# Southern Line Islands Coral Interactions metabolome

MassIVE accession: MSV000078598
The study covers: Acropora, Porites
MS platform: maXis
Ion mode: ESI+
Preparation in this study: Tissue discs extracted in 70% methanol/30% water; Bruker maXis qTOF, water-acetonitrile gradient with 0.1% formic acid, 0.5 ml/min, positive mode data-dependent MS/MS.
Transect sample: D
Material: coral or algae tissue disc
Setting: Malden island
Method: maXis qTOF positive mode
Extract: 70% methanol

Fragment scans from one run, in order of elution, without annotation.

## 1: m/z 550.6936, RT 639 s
```
226.9815,100.0
282.3537,93.7
265.1440,91.1
547.5196,87.3
254.3211,84.8
445.4407,81.0
345.3430,78.5
548.4451,78.5
484.3278,74.7
548.6689,73.4
```

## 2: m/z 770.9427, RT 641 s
```
362.9769,100.0
226.9818,97.2
430.9756,67.1
294.9768,24.3
227.9849,23.2
768.7905,18.0
768.6235,17.7
530.5085,17.4
431.0257,17.1
634.7633,17.1
```

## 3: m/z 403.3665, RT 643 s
```
403.3633,100.0
401.3144,80.8
317.2476,50.9
401.3556,43.5
313.2365,36.6
209.1042,35.4
133.0031,31.7
344.2243,31.7
301.2162,31.1
347.2210,30.4
```

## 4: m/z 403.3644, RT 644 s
```
403.3689,100.0
121.0800,85.4
345.2332,63.1
401.2725,60.2
317.2440,58.3
346.2425,58.3
401.3402,56.3
223.0916,51.5
335.2689,51.5
205.1425,50.5
```

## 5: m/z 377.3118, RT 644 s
```
375.2849,100.0
377.3147,100.0
230.2536,66.7
227.2222,56.5
265.1356,51.9
306.1295,50.9
128.9696,45.4
131.9424,44.4
165.1115,43.5
359.2639,43.5
```

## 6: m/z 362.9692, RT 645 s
```
361.3197,100.0
361.2814,93.7
158.9844,91.0
226.9857,44.1
361.3612,38.1
345.2509,30.1
361.2401,28.8
193.1102,27.4
249.2127,25.8
305.2061,24.1
```

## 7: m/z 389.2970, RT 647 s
```
387.3394,100.0
387.2903,91.1
149.0443,77.9
387.2482,63.7
273.2000,59.3
182.0855,48.7
151.1708,46.9
315.2007,46.9
147.9285,44.2
231.1741,44.2
```

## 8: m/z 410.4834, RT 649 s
```
410.4832,100.0
158.1707,81.8
408.4703,34.7
371.2167,26.7
123.0570,24.0
312.2016,23.6
208.1641,23.1
198.1445,22.7
303.2250,22.7
294.3485,22.2
```

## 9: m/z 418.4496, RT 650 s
```
293.1635,100.0
416.3305,87.4
361.2313,70.1
179.0890,66.9
142.0730,63.8
265.1712,55.9
237.1301,55.1
333.2838,55.1
177.1895,51.2
401.2683,45.7
```

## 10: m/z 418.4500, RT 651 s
```
373.3547,100.0
293.1716,90.9
241.1376,89.4
361.3381,83.3
401.3383,83.3
192.0974,81.8
359.2503,78.8
147.0530,77.3
195.1154,77.3
234.2302,77.3
```

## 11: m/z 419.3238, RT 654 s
```
419.3228,100.0
417.3157,34.4
417.3436,34.4
417.3011,22.6
417.2933,20.5
193.1040,16.9
293.1725,15.1
359.3002,10.5
371.2769,10.3
417.4174,10.2
```

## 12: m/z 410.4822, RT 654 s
```
410.4832,100.0
158.1702,24.0
280.3405,15.9
121.1194,15.2
337.2353,15.2
137.1111,14.9
186.2092,14.9
275.1228,14.9
159.1780,14.6
164.1691,14.6
```

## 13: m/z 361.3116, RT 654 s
```
361.3074,100.0
132.0979,78.6
158.9835,77.4
123.0969,69.0
226.9796,66.6
150.1100,59.5
315.2037,58.3
359.2395,58.3
289.1909,55.9
273.1753,54.7
```

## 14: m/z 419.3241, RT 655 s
```
419.3217,100.0
417.3479,40.6
417.2999,29.7
139.0854,18.4
372.2901,15.5
109.0901,15.0
153.0680,13.0
156.0970,13.0
261.1395,12.8
291.1948,12.8
```

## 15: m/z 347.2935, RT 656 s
```
233.1105,100.0
137.1134,89.7
285.2072,86.2
328.3042,84.5
163.0895,77.6
229.1374,75.8
259.2216,75.8
167.1253,70.7
289.1367,70.7
123.1277,69.0
```

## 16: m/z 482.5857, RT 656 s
```
482.5863,100.0
254.3144,24.6
417.3542,17.5
455.3405,11.9
340.3687,11.2
284.3372,10.8
283.3446,10.6
322.3768,10.6
349.2142,10.6
178.1127,10.4
```

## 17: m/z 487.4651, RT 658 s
```
487.4682,100.0
485.4487,65.9
402.3202,22.2
304.2552,21.8
220.1728,21.4
431.3133,21.4
450.8156,21.4
467.2892,21.4
217.1119,20.6
399.3075,20.6
```

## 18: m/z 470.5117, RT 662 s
```
340.3714,100.0
116.0874,77.1
298.3564,61.8
280.3402,36.8
359.3850,36.8
228.2263,28.4
470.5152,26.0
281.3442,24.0
123.1370,20.6
341.3795,19.9
```

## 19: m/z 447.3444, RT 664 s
```
447.3482,100.0
445.4147,24.4
445.3740,18.3
445.3234,16.5
193.1094,10.5
108.0909,9.2
313.2522,8.8
180.0154,8.5
230.9893,8.5
247.2413,8.5
```

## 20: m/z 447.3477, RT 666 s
```
189.0029,100.0
445.3674,92.6
445.4073,92.0
445.3285,85.3
233.1436,50.3
429.2967,47.9
383.7392,44.2
349.1966,43.6
345.2059,39.3
179.0025,38.7
```

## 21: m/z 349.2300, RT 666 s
```
347.2290,100.0
291.1924,86.9
105.0865,80.3
306.2538,77.0
193.0972,75.4
226.1430,75.4
109.1114,73.8
191.1219,73.8
347.2755,73.8
312.2181,70.5
```

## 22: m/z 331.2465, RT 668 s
```
329.2201,100.0
288.8224,82.9
165.1052,65.7
195.1563,64.3
252.7924,64.3
233.1418,61.4
259.1966,58.6
286.2775,55.7
273.1689,54.3
235.1154,52.9
```

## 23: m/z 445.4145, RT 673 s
```
443.3748,100.0
443.3001,72.0
443.3396,45.4
106.9660,42.7
359.2958,41.3
275.1572,38.7
273.1952,38.0
175.0522,36.7
347.3129,35.3
385.2534,35.3
```

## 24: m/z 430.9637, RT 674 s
```
158.9844,100.0
429.3128,22.8
429.3476,22.8
226.9830,20.8
429.3752,19.7
345.2505,19.4
371.3246,16.9
317.2132,15.5
277.2206,14.6
355.9079,14.3
```

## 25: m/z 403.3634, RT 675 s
```
403.3675,100.0
207.1259,65.9
207.1460,43.7
359.1748,40.7
401.3445,40.7
313.2480,38.5
331.2548,38.5
189.1104,37.0
344.2814,36.3
361.3206,36.3
```

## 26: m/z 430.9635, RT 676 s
```
158.9871,100.0
429.3821,21.1
311.3465,15.6
317.2207,14.9
389.3244,12.0
429.2867,11.8
201.1107,11.3
429.3307,11.1
123.1368,10.5
380.3786,9.6
```

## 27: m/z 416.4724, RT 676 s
```
329.2263,100.0
359.2399,81.6
331.3545,78.2
361.2876,67.8
277.1808,63.2
293.1828,63.2
304.2496,62.1
125.1194,59.8
359.2993,56.3
111.0615,54.0
```

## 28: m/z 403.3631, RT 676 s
```
345.2966,100.0
401.3690,88.2
335.1979,69.8
249.1593,68.4
338.1782,68.4
348.7689,68.4
254.1927,64.5
285.1610,64.5
401.3227,64.5
198.1577,63.2
```

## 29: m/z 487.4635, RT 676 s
```
485.4399,100.0
485.3502,90.1
181.1073,85.3
429.4069,68.6
158.9886,67.6
349.2858,67.6
485.4568,64.7
373.2614,62.7
471.6674,60.8
199.1227,52.9
```

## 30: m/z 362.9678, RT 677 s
```
361.3287,100.0
158.9895,56.5
226.9902,38.2
361.2890,33.8
277.1906,17.9
303.2084,15.9
263.1689,15.2
123.0975,12.1
164.1007,12.1
310.1315,11.9
```

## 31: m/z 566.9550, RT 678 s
```
226.9886,100.0
158.9902,28.0
564.4718,12.1
564.7461,8.9
563.4589,8.0
284.3360,7.3
335.2440,6.9
133.0187,6.7
254.3191,6.6
226.8553,6.5
```

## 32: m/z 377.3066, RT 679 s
```
375.3041,100.0
249.1525,71.8
375.2974,58.1
107.9827,51.3
206.0002,51.3
261.1911,50.4
317.2505,48.7
192.1012,46.1
277.1894,45.3
115.0926,43.6
```

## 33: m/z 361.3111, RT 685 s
```
158.9862,100.0
302.3168,39.7
97.0800,37.1
227.0094,34.4
294.2214,32.4
223.1225,31.8
236.1609,31.1
247.1666,31.1
291.2449,31.1
259.1242,29.8
```

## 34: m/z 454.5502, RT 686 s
```
454.5503,100.0
230.2721,12.8
254.3173,12.8
226.2800,11.3
258.3122,9.0
259.3164,7.0
282.3493,6.6
198.2460,6.5
286.3459,5.1
116.0694,4.6
```

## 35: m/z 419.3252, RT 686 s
```
419.3261,100.0
417.3449,25.0
417.3920,23.8
417.4276,15.0
417.4724,13.4
293.1739,12.0
158.9799,11.4
205.1128,11.1
193.1127,10.9
138.9362,10.0
```

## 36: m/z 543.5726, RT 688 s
```
543.5773,100.0
541.5665,63.0
541.4531,30.1
305.2067,25.3
205.1445,21.9
541.3869,19.8
271.0206,17.4
487.4245,15.6
130.1754,15.3
181.0111,15.3
```

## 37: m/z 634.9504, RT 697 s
```
226.9852,100.0
158.9879,13.6
227.9902,12.3
362.9841,9.9
294.9788,8.9
216.9566,7.6
487.4936,7.3
124.1436,7.0
123.1331,6.7
175.1642,6.3
```

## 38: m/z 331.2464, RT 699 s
```
329.2890,100.0
147.0987,83.3
169.1075,78.8
304.1502,69.7
252.7838,66.7
118.9794,65.1
123.0984,65.1
215.7483,60.6
227.2863,59.1
240.2003,57.6
```

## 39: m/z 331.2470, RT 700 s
```
263.1691,100.0
273.1493,93.9
171.1160,91.8
198.1720,83.7
266.1904,83.7
174.1549,81.6
207.1254,81.6
314.1895,81.6
329.2389,81.6
119.1264,79.6
```

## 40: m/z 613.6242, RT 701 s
```
611.6187,100.0
611.5611,20.9
611.4979,20.6
151.1686,18.7
611.4356,17.8
123.1081,17.4
367.2723,17.4
610.6027,17.4
544.6600,17.1
579.4390,15.9
```

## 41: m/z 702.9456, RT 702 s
```
226.9812,100.0
362.9767,31.8
294.9767,17.3
498.9649,9.8
699.6609,8.6
430.9717,8.5
699.7103,8.0
641.6799,5.8
700.6893,5.4
701.0692,5.1
```

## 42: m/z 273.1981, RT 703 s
```
192.1252,100.0
121.1125,92.4
256.2156,90.5
150.1514,84.9
102.1036,83.0
119.1013,83.0
157.0983,81.1
205.2056,81.1
186.0030,77.4
183.1312,75.5
```

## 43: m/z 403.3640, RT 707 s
```
359.2935,100.0
403.3697,100.0
401.3211,81.9
346.2821,75.9
267.1479,71.1
313.2354,71.1
220.0596,66.3
265.1671,60.2
343.3084,60.2
277.1362,54.2
```

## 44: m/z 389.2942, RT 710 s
```
389.2997,100.0
303.2669,13.3
387.2863,8.9
387.3308,8.8
113.0755,7.2
259.2000,6.8
191.1002,6.6
329.2568,6.4
332.2305,6.4
220.1644,6.3
```

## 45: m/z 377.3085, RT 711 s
```
375.2783,100.0
375.2444,67.2
317.2479,55.5
81.0973,47.1
119.0948,43.7
375.1858,43.7
165.1115,42.8
205.1086,41.2
252.1536,41.2
264.1521,41.2
```

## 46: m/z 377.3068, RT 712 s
```
375.2936,100.0
375.2228,86.0
193.1118,70.1
321.2521,70.1
317.2165,66.4
318.2573,59.8
186.1608,50.5
295.2321,48.6
139.0549,47.7
333.3278,45.8
```

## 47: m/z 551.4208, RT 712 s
```
551.4257,100.0
548.4301,53.9
256.2954,45.6
549.4273,40.1
254.3204,39.6
228.2595,37.3
285.1047,32.7
294.9825,26.7
370.0457,26.7
481.3381,25.3
```

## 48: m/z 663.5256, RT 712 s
```
226.9817,100.0
663.5331,80.8
607.4714,76.8
495.3300,59.2
661.4943,52.8
661.6276,51.2
661.5494,50.4
502.9383,44.8
189.1684,43.2
191.0951,43.2
```

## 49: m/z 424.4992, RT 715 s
```
424.5055,100.0
123.0567,39.3
261.1441,38.7
322.2179,33.5
348.3099,31.4
161.1265,29.3
197.1079,29.3
121.0783,27.8
335.2690,27.2
138.0855,26.7
```

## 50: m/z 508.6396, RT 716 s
```
506.4149,100.0
254.3202,73.8
505.4064,57.4
419.3997,49.2
258.3202,44.8
487.3940,35.0
179.1104,33.3
506.6090,33.3
475.3520,32.8
494.7647,30.1
```

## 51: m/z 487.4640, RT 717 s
```
485.4610,100.0
158.9876,73.6
485.4196,72.9
416.4130,52.8
399.3693,50.0
445.4338,50.0
421.3463,43.1
347.3069,42.4
429.4114,42.4
471.3852,42.4
```

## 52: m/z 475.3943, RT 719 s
```
473.4688,100.0
473.3969,71.6
361.3286,39.1
317.2873,36.7
417.3599,36.7
116.0725,36.3
417.3163,34.9
473.5799,32.1
457.4022,30.7
455.3747,29.8
```

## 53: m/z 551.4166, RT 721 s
```
549.4164,100.0
549.4456,79.0
256.3073,59.7
282.3194,57.2
339.2572,57.2
548.4308,56.4
549.4973,52.4
548.3860,51.6
549.4302,50.0
151.0669,48.4
```

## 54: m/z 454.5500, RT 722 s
```
226.2875,100.0
227.2899,59.7
258.3190,57.6
387.3143,49.3
134.0600,36.1
323.1956,36.1
392.2383,35.4
183.0943,34.7
122.1125,34.0
161.1072,34.0
```

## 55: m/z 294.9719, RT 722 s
```
158.9895,100.0
123.0596,79.2
293.1776,76.3
226.9841,43.9
205.1515,38.8
233.1510,36.7
179.1021,34.5
238.1438,34.5
220.1352,33.8
139.1008,33.1
```

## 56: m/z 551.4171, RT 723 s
```
284.3342,100.0
163.0982,78.8
213.0537,78.8
256.3064,78.8
549.4691,78.8
239.1712,73.0
268.3385,73.0
249.2094,69.4
337.2050,67.1
237.1496,65.9
```

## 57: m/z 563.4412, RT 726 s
```
226.9821,100.0
561.3972,39.3
158.9856,27.9
561.4305,25.7
284.3336,23.5
561.5958,19.0
193.1521,18.2
561.5187,17.8
561.5309,17.2
561.4792,15.8
```

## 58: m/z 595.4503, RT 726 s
```
282.3514,100.0
593.4345,89.4
158.9825,63.7
593.4752,62.8
226.9829,62.0
593.4573,62.0
323.1920,61.1
539.6664,60.2
593.4243,59.3
301.2153,49.6
```

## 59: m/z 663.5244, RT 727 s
```
663.5256,100.0
226.9833,99.1
661.5176,79.1
165.1208,74.3
660.6313,66.7
97.0814,56.2
191.0636,55.2
217.0794,55.2
593.4781,54.3
335.2592,53.3
```

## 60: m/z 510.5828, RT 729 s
```
254.3163,100.0
507.3881,54.6
226.2806,53.5
508.3947,43.9
282.3516,33.7
492.5749,33.7
252.2996,27.8
224.2675,24.9
255.3196,22.7
480.3889,22.7
```

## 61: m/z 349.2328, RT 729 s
```
221.1397,100.0
347.2609,88.2
347.2922,83.5
349.2311,74.1
145.1735,61.2
121.0804,58.8
111.0923,55.3
291.2633,52.9
193.1110,51.8
235.1679,51.8
```

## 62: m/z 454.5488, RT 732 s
```
452.5332,100.0
454.5511,47.0
226.2749,13.9
228.2521,13.1
435.5143,11.9
258.3081,7.7
317.1310,7.5
384.1588,7.0
253.1783,6.6
230.2724,6.5
```

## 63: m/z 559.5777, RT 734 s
```
559.5763,100.0
557.4801,98.8
226.9804,59.8
557.5575,48.3
503.4852,46.0
355.1092,45.4
556.5887,41.9
556.4056,39.1
557.4153,37.4
315.1190,36.2
```

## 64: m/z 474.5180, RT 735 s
```
472.5340,100.0
459.3965,83.6
404.2400,81.0
472.3798,81.0
368.4403,78.5
238.1800,65.8
307.1859,65.8
172.1325,64.6
235.1791,63.3
233.2023,62.0
```

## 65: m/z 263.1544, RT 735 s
```
219.8782,100.0
239.8725,27.0
135.1149,24.8
201.1460,24.8
177.1717,24.1
183.8517,22.6
249.1502,21.2
180.9966,14.6
229.8707,14.6
239.9712,7.3
```

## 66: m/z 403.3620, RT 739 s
```
403.3588,100.0
401.3076,66.5
193.1030,52.0
401.3360,47.0
255.1967,43.0
385.3001,30.5
217.1067,30.0
313.2346,30.0
178.0789,28.0
269.1799,28.0
```

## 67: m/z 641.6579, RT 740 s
```
641.6666,100.0
639.4873,58.7
639.6408,36.8
226.9795,26.1
639.6188,21.9
639.6098,20.0
361.3105,18.4
571.3574,18.4
639.5587,18.4
90.9888,18.1
```

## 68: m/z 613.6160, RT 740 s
```
613.6161,100.0
611.6072,44.4
471.3935,32.7
611.4388,32.7
158.9812,30.1
430.9720,26.3
611.5687,26.3
611.4833,25.2
258.9480,23.3
226.9789,22.6
```

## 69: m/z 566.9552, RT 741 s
```
226.9811,100.0
158.9849,55.7
564.4614,16.3
563.4594,11.2
564.6828,11.2
565.4340,10.1
227.9856,9.2
294.9813,8.4
160.9856,7.6
235.1296,7.0
```

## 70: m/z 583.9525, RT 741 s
```
226.9815,100.0
580.7279,77.5
581.7300,60.4
242.9579,43.8
430.9769,38.5
378.9433,36.1
303.8847,34.9
479.4401,34.3
578.6417,33.1
581.4426,32.0
```

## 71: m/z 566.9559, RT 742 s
```
226.9848,100.0
158.9870,30.7
564.4617,19.7
563.4553,12.2
564.7335,11.9
565.4257,9.7
520.6492,8.3
284.3392,7.7
397.2775,7.2
251.1654,6.5
```

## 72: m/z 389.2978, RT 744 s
```
123.0577,100.0
185.0014,79.5
387.2723,64.5
237.1514,61.3
251.1819,61.3
129.1116,55.9
364.8071,55.9
211.1551,51.6
217.1154,49.4
331.2506,49.4
```

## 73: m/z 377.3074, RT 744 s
```
375.3363,100.0
193.1130,94.6
375.2981,86.6
319.2041,77.3
95.1021,74.7
123.0595,70.7
169.0724,70.7
263.2078,66.7
264.2001,61.3
155.0933,60.0
```

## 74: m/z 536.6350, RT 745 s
```
256.3016,100.0
284.3379,67.9
397.2769,61.3
495.3422,53.3
534.6524,51.8
291.2689,46.7
534.1879,45.3
534.4346,42.3
99.0920,41.6
167.1019,40.1
```

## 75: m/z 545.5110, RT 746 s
```
543.5137,100.0
543.4639,63.4
458.5220,58.3
527.5210,44.9
135.0257,39.7
433.3258,39.7
435.3350,37.2
221.1791,35.3
333.1441,34.6
543.5924,34.6
```

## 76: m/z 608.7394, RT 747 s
```
284.3403,100.0
226.9887,69.4
520.6617,54.4
606.4694,52.8
606.5336,51.8
521.6749,49.2
605.4374,40.9
541.4875,35.7
605.5808,35.7
125.0781,30.6
```

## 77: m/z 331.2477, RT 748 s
```
119.0330,100.0
290.2234,86.5
240.3051,84.6
329.2679,82.7
111.0957,78.8
66.0486,76.9
141.0774,76.9
123.0580,75.0
204.1265,75.0
249.1387,73.1
```

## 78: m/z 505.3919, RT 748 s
```
503.4843,100.0
277.2189,50.2
503.4047,41.4
503.3539,39.6
485.4690,38.7
423.4056,37.3
291.2834,35.5
371.2281,33.6
365.2656,33.2
245.1927,30.4
```

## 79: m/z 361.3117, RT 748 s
```
158.9881,100.0
303.2383,60.8
275.1976,44.2
189.0119,38.1
235.2120,38.1
91.0282,34.8
359.3042,32.6
305.2021,28.7
127.1364,28.2
306.2545,28.2
```

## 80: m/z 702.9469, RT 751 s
```
226.9865,100.0
362.9842,23.9
227.9919,12.8
430.9846,11.8
294.9817,10.5
699.7464,9.8
700.7358,9.6
699.5897,9.1
361.2621,8.5
363.9849,8.4
```

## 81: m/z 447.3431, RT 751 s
```
445.4385,100.0
445.3584,63.8
445.3132,55.2
445.3910,50.8
255.1867,34.6
174.9754,34.1
319.2313,30.3
121.9868,29.7
237.1460,29.7
361.3142,28.1
```

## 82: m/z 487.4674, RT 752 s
```
485.4746,100.0
158.9865,42.0
485.4028,40.3
419.2899,34.3
427.3001,32.6
375.3110,30.9
430.4085,30.4
471.4137,29.8
363.3345,29.3
423.2569,29.3
```

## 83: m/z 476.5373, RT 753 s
```
474.4708,100.0
235.1712,58.9
137.0813,54.1
247.1742,53.4
343.2675,50.7
267.1946,47.9
473.5630,47.9
474.3629,42.5
193.1101,41.8
228.2730,41.8
```

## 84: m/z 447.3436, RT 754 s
```
445.4348,100.0
445.3486,98.1
445.3865,76.3
445.3045,71.3
158.9870,69.4
179.0139,63.1
123.0609,50.0
175.0577,50.0
445.3225,49.4
399.2934,46.9
```

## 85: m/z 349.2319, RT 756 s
```
347.2570,100.0
349.2340,89.5
293.1783,58.8
291.1956,56.2
207.1227,45.6
110.0765,44.7
109.0784,43.8
119.1069,40.4
123.0934,40.4
125.1201,39.5
```

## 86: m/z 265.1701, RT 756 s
```
219.8882,100.0
239.8766,91.3
229.8792,89.1
98.9971,53.3
250.1879,45.7
183.8612,40.2
153.8759,39.1
241.8709,37.0
161.1373,33.7
253.1878,30.4
```

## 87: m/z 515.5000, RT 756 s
```
158.9831,100.0
245.1125,98.8
513.4887,77.4
513.4133,73.8
343.2333,72.6
455.4445,71.4
428.4138,66.6
303.2330,64.3
446.4344,63.1
320.0879,61.9
```

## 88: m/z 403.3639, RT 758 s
```
401.3142,100.0
221.1442,49.3
193.1068,48.7
123.0997,40.8
337.1663,38.8
271.1644,36.8
275.1449,34.9
398.0375,34.2
171.1202,33.6
257.1736,33.6
```

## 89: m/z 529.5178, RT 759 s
```
361.2849,100.0
527.5032,78.7
135.0220,66.3
256.9962,66.3
513.4620,66.3
277.1705,64.0
470.4148,61.8
257.1959,60.7
293.2083,58.4
395.0687,55.1
```

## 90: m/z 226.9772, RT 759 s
```
171.1315,100.0
164.1630,39.2
174.1495,35.0
149.0014,33.3
169.1065,32.5
212.1340,32.5
215.0575,31.7
90.9885,29.2
209.1267,26.7
213.1557,25.0
```

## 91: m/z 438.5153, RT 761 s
```
139.0918,100.0
436.3745,88.0
186.2119,68.0
222.1093,68.0
378.8435,65.3
137.0757,64.0
375.2182,64.0
237.1985,62.6
330.2428,62.6
378.2355,61.3
```

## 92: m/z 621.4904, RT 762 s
```
619.4738,100.0
619.5961,89.2
619.4228,87.4
521.6630,73.9
618.5722,73.0
282.3532,70.3
216.9574,61.3
279.1604,60.4
520.6498,57.7
585.4778,49.6
```

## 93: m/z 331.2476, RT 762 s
```
161.1310,100.0
203.1373,100.0
240.2998,96.2
229.1484,88.5
274.2053,86.6
177.0526,84.6
121.1127,78.8
123.1008,78.8
270.3069,78.8
276.1733,78.8
```

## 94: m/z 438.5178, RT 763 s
```
186.2127,100.0
351.2701,96.9
124.0636,83.0
137.0856,81.5
335.2550,80.0
370.3163,80.0
164.1084,78.4
319.3289,76.9
374.2875,76.9
256.1918,75.4
```

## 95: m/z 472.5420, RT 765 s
```
172.1412,100.0
387.3988,79.1
257.7629,71.4
133.0083,63.7
263.2017,62.6
135.0245,60.4
336.2499,60.4
97.1298,59.4
371.3913,58.2
268.0686,57.1
```

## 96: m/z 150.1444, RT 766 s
```
135.1262,100.0
120.1015,95.0
134.1155,57.2
107.0896,50.9
121.0963,49.0
119.0753,28.3
108.9411,27.1
118.0837,25.8
133.0965,25.1
120.0864,22.6
```

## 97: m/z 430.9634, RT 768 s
```
158.9815,100.0
90.9875,26.8
249.1747,24.4
429.3495,23.8
429.2673,23.5
226.9809,22.0
124.0570,18.7
369.3347,17.5
311.3158,16.3
125.0366,15.4
```

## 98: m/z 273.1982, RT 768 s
```
273.1963,100.0
121.1150,38.9
218.2130,38.9
197.1426,38.1
136.0689,37.2
119.0950,35.4
146.9202,35.4
174.1371,34.5
178.1392,34.5
198.0463,31.0
```

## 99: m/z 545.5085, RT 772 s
```
543.4952,100.0
545.5112,70.7
543.5535,45.4
543.4126,40.8
319.2164,37.4
374.3474,33.3
145.1139,32.8
236.1624,32.2
474.4543,32.2
462.3667,31.6
```

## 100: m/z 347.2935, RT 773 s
```
331.2197,100.0
314.1705,75.0
256.1987,73.7
291.2683,65.8
251.1549,54.0
277.2065,52.6
291.1844,52.6
205.1082,51.3
234.2118,50.0
237.1698,50.0
```

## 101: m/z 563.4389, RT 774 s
```
226.9772,100.0
563.4406,34.7
561.3991,24.8
158.9845,12.5
561.4102,11.6
284.3289,10.9
560.5655,10.9
216.9417,9.1
149.1458,8.8
193.1005,8.3
```

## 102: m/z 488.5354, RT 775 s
```
486.4247,100.0
158.9801,93.8
387.3089,81.4
373.2699,79.3
123.0599,76.3
235.1510,71.1
442.4109,67.0
99.0618,63.9
331.2607,63.9
429.3102,61.9
```

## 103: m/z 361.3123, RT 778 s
```
158.9799,100.0
361.3079,40.8
359.2233,39.1
359.2571,37.9
166.1052,34.9
159.9854,30.8
257.1809,30.2
313.2398,26.0
113.1117,24.9
134.0863,24.9
```

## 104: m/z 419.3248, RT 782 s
```
419.3234,100.0
417.2968,55.5
417.3476,37.8
171.0828,19.8
417.4165,18.5
158.9774,18.0
261.1703,16.7
333.1727,16.7
417.4810,14.9
191.0531,14.1
```

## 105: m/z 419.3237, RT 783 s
```
419.3235,100.0
221.0744,26.6
417.3001,26.3
417.4200,24.7
417.3420,23.7
359.2928,21.8
359.2241,19.6
362.2162,17.6
265.1937,17.3
334.2672,17.3
```

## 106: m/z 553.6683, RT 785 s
```
508.6020,100.0
551.4147,46.5
509.6064,40.6
550.6804,37.6
551.6900,24.7
282.3533,22.1
158.9799,20.0
519.9528,19.7
216.9508,19.4
254.3117,18.8
```

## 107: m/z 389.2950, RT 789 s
```
387.2875,100.0
207.1375,69.9
261.1487,69.9
162.0793,55.5
286.2545,55.5
329.1897,55.5
276.1579,51.8
189.0776,50.6
289.2155,50.6
263.1952,49.4
```

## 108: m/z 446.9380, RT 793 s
```
106.9632,100.0
445.3214,81.5
386.3145,63.0
158.9825,61.7
385.2668,60.5
257.1298,56.8
379.2659,56.8
293.1680,55.6
431.9980,55.6
177.1205,53.1
```

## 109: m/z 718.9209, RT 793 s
```
242.9518,100.0
226.9768,77.8
158.9836,29.6
378.9493,25.5
661.6138,25.5
431.4025,25.0
212.1378,24.1
159.1255,23.1
176.9536,22.7
211.1140,22.7
```

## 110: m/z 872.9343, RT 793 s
```
226.9765,100.0
363.2309,77.3
174.9550,68.8
476.8853,59.4
365.2508,57.6
594.9813,57.6
361.3153,56.6
868.8948,52.8
851.2720,47.2
122.9399,46.2
```

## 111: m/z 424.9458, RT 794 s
```
220.9608,100.0
214.9393,44.3
164.9375,29.4
202.0354,27.8
161.1051,27.3
250.9783,27.3
204.0661,26.8
215.1504,26.8
209.1415,26.3
221.1158,26.3
```

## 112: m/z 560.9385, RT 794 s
```
288.9544,100.0
220.9576,39.0
356.9471,24.9
97.0808,23.7
246.1769,22.9
155.0938,19.7
350.9288,19.7
472.3322,19.7
111.1327,19.3
365.1276,19.3
```

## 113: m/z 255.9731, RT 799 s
```
214.9358,100.0
158.9444,90.8
140.9312,88.5
198.9580,82.4
232.9544,58.8
178.0409,48.9
250.9625,45.0
126.0022,43.5
150.9623,42.0
195.9343,40.5
```

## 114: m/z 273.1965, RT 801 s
```
158.9458,100.0
140.9320,70.8
273.1946,61.5
183.0528,60.4
111.0593,59.4
87.8860,57.3
189.8884,57.3
211.0977,51.0
161.0117,50.0
158.9071,47.9
```

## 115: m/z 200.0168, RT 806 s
```
156.9959,100.0
138.9791,60.1
140.9630,46.8
158.9863,43.9
175.0050,38.7
101.0067,28.3
120.9529,28.3
122.9576,27.2
160.9283,27.2
175.9938,27.2
```

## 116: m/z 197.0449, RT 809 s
```
156.9850,100.0
177.0029,71.3
138.9693,66.1
140.9766,60.0
107.0024,50.4
142.0871,46.1
116.9894,44.3
113.9482,40.9
149.0437,36.5
104.8780,35.6
```

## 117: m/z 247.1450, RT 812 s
```
135.0680,100.0
156.0347,39.0
167.9388,37.0
185.9809,31.5
231.0242,30.1
243.1228,28.8
168.9391,28.1
162.9877,27.4
185.9456,27.4
149.9198,26.7
```

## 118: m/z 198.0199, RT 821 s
```
138.9752,100.0
156.9859,86.0
120.9679,72.1
122.9611,64.4
138.9713,52.7
174.9933,42.6
177.0074,41.9
107.0024,38.0
148.9854,38.0
116.9866,37.2
```
